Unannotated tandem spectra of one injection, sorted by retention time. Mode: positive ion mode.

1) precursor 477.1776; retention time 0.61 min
```
* (128.003,8)
* (146.013,7)
* (200.060,8)
* (218.072,8)
* (258.071,60)
* (276.076,100)
* (277.081,9)
* (294.087,19)
* (459.162,13)
* (477.178,29)
```

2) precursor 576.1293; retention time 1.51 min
```
* (192.034,30)
* (210.044,32)
* (218.014,32)
* (228.055,19)
* (236.024,67)
* (254.035,100)
* (327.101,38)
* (397.074,74)
* (415.081,77)
* (416.083,18)
```

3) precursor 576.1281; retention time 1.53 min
```
* (174.024,21)
* (192.034,24)
* (210.046,30)
* (218.014,32)
* (236.023,62)
* (254.035,92)
* (327.104,32)
* (345.114,19)
* (397.071,65)
* (415.081,100)
```

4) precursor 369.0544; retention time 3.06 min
```
* (83.087,5)
* (186.114,13)
* (289.098,100)
* (290.101,18)
```

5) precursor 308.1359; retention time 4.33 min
```
* (92.051,17)
* (108.046,36)
* (141.055,5)
* (154.063,11)
* (155.070,7)
* (156.013,41)
* (156.079,100)
* (173.060,8)
* (218.025,10)
* (245.106,14)
```

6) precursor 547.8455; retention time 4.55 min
```
* (86.098,33)
* (231.172,34)
* (240.161,27)
* (313.698,42)
* (314.197,23)
* (327.695,25)
* (362.223,58)
* (362.723,28)
* (376.220,100)
* (376.723,78)
```

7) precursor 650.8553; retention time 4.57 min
```
* (70.066,9)
* (173.129,12)
* (201.125,32)
* (213.090,13)
* (217.135,9)
* (230.116,100)
* (231.117,11)
* (300.195,37)
* (337.228,23)
* (365.225,20)
```

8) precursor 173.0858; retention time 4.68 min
```
* (130.069,8)
* (131.074,5)
* (144.083,65)
* (145.091,100)
* (146.097,11)
```

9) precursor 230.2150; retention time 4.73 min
```
* (171.140,100)
* (172.145,11)
* (175.102,5)
* (204.104,10)
```

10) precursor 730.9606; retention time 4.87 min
```
* (169.135,100)
* (197.130,75)
* (231.173,28)
* (510.809,36)
* (511.308,19)
* (559.334,33)
* (559.836,20)
* (615.878,38)
* (616.378,29)
* (730.962,54)
```

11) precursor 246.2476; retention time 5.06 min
```
* (106.090,17)
* (121.105,5)
* (124.115,5)
* (163.069,4)
* (202.224,4)
* (204.071,4)
* (228.240,18)
* (229.245,7)
* (246.248,100)
```

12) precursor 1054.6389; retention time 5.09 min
```
* (136.079,43)
* (227.181,46)
* (258.112,33)
* (292.136,46)
* (421.181,49)
* (441.314,36)
* (518.305,31)
* (647.352,73)
* (648.354,34)
* (1054.637,100)
```

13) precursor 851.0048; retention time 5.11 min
```
* (169.137,51)
* (183.152,27)
* (211.147,29)
* (231.175,59)
* (338.141,62)
* (409.214,61)
* (437.211,100)
* (438.215,28)
* (441.315,46)
* (550.295,39)
```

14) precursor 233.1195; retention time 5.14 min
```
* (134.098,8)
* (135.105,8)
* (158.099,15)
* (161.087,9)
* (162.091,8)
* (175.103,9)
* (176.111,20)
* (189.082,21)
* (204.106,100)
* (205.110,22)
```

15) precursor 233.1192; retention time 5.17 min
```
* (158.097,5)
* (161.085,11)
* (162.095,8)
* (174.092,10)
* (175.103,19)
* (176.110,12)
* (189.082,29)
* (204.106,100)
* (205.108,16)
* (216.047,6)
```

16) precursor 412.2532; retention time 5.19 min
```
* (86.098,4)
* (104.109,25)
* (125.001,15)
* (184.077,100)
* (185.078,4)
* (229.185,11)
* (394.242,3)
* (412.255,10)
```

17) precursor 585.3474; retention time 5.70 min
```
* (123.119,20)
* (159.069,13)
* (202.110,8)
* (216.127,100)
* (217.131,9)
* (242.143,5)
* (324.222,10)
* (371.224,28)
* (372.228,5)
* (585.344,32)
```

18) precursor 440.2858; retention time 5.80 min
```
* (86.099,5)
* (104.109,20)
* (125.002,9)
* (184.077,100)
* (185.080,6)
* (231.104,16)
* (257.216,10)
* (422.275,3)
* (440.284,14)
```

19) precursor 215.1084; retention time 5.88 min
```
* (105.049,15)
* (132.079,14)
* (144.083,19)
* (158.099,34)
* (159.106,14)
* (160.079,20)
* (172.078,100)
* (174.094,16)
* (187.104,47)
* (188.110,27)
```

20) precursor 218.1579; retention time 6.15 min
```
* (120.046,100)
* (143.075,23)
* (156.084,42)
* (158.098,30)
* (171.106,23)
* (174.094,19)
* (188.110,20)
* (190.124,18)
* (200.144,24)
* (218.157,31)
```

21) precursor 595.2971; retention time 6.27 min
```
* (98.985,5)
* (135.121,5)
* (155.013,13)
* (173.025,6)
* (261.041,6)
* (261.224,8)
* (335.080,5)
* (335.265,100)
* (336.268,26)
* (437.203,5)
```

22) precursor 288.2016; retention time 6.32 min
```
* (106.090,7)
* (125.097,8)
* (146.099,20)
* (162.131,11)
* (172.115,11)
* (200.147,28)
* (201.057,7)
* (218.158,15)
* (227.205,100)
* (228.208,14)
```

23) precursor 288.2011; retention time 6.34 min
```
* (125.099,20)
* (144.084,10)
* (146.099,26)
* (162.131,19)
* (172.114,16)
* (200.148,65)
* (201.060,11)
* (218.158,30)
* (227.205,100)
* (228.208,15)
```

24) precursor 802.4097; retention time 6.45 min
```
* (152.073,16)
* (220.041,9)
* (337.279,87)
* (338.283,17)
* (538.302,15)
* (556.312,100)
* (557.314,29)
* (586.321,16)
* (604.333,10)
* (802.408,9)
```

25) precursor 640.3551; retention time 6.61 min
```
* (122.062,11)
* (140.074,11)
* (152.073,16)
* (188.095,46)
* (206.107,11)
* (337.280,100)
* (338.283,24)
* (538.300,14)
* (556.312,43)
* (557.316,14)
```

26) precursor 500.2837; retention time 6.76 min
```
* (120.968,8)
* (195.007,7)
* (337.280,24)
* (377.272,6)
* (439.230,10)
* (457.240,100)
* (458.242,17)
* (473.207,14)
* (474.214,7)
* (500.283,9)
```

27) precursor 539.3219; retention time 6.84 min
```
* (86.098,4)
* (104.110,29)
* (146.985,21)
* (184.077,7)
* (337.278,16)
* (439.229,4)
* (483.256,100)
* (484.260,17)
* (502.337,4)
* (537.312,5)
```

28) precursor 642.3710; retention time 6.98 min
```
* (140.074,7)
* (152.074,9)
* (188.095,34)
* (220.041,8)
* (294.078,10)
* (339.294,100)
* (340.298,22)
* (540.315,16)
* (558.328,45)
* (559.328,15)
```

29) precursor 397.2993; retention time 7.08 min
```
* (89.063,5)
* (395.280,8)
* (397.297,100)
```

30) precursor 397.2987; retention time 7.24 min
```
* (395.284,44)
* (397.297,100)
```

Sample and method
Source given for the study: food metagenome
Acquired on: maXis
Sample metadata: method: C18 reverse phase UHPLC, ESI positive, Bruker maXis impact HD; setting: solid material, frozen; extract: ethanol-water (19:1); material: Infant_formula_NFS
Project: GFOP - Food - Beverage - Data set 1
Accession: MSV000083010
